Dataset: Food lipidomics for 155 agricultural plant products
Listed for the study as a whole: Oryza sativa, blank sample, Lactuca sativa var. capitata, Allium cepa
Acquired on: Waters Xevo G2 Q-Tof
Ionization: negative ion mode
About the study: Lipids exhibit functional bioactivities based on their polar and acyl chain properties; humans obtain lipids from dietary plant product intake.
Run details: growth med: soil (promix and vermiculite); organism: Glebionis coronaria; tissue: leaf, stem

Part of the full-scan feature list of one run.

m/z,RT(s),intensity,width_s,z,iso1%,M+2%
182.921,25,1.1e3,2,-,-,-
180.923,25,1.3e3,4,-,-,-
180.841,26,7.1e2,6,-,-,-
228.133,26,7.4e2,4,-,-,-
330.071,28,1.2e3,5,-,-,-
213.150,29,1.3e3,8,-,-,-
210.952,31,8.8e2,1,-,-,-
180.840,32,7.4e2,4,-,-,-
178.842,35,1.9e3,8,-,-,-
180.837,36,7.6e2,1,-,-,-
176.844,41,9.2e2,2,-,-,-
180.926,46,6.9e2,2,-,-,-
178.839,52,1.7e3,2,-,-,-
132.868,55,7.9e2,1,-,-,-
237.150,58,1.4e3,3,1,23,-
180.841,59,9.4e2,4,-,-,-
178.842,60,1.4e3,11,-,-,-
237.149,60,1.3e3,4,-,-,-
109.040,65,6.8e2,4,-,-,-
219.847,72,8.4e2,10,-,-,-
178.842,75,1.5e3,21,-,-,-
721.366,76,8.4e2,5,-,-,-
180.842,77,8.7e2,3,-,-,-
721.361,77,1.1e3,6,-,-,-
180.840,80,6.8e2,10,-,-,-
219.844,84,7.2e2,6,-,-,-
195.807,87,7.3e2,1,-,-,-
219.846,87,6.9e2,3,-,-,-
481.261,89,7.1e2,3,-,-,-
560.317,90,2.0e3,5,-,-,-
551.285,90,6.8e2,1,1,33,-
559.313,95,6.9e3,10,1,29,-
549.285,96,2.4e3,4,1,28,-
513.307,96,2.4e3,10,-,-,-
564.329,96,9.0e2,6,1,45,-
576.303,97,1.1e3,4,-,-,-
551.291,97,7.6e2,5,-,-,-
483.275,97,7.0e2,4,-,-,-
476.281,98,8.1e2,5,1,24,-
180.840,104,7.6e2,7,-,-,-
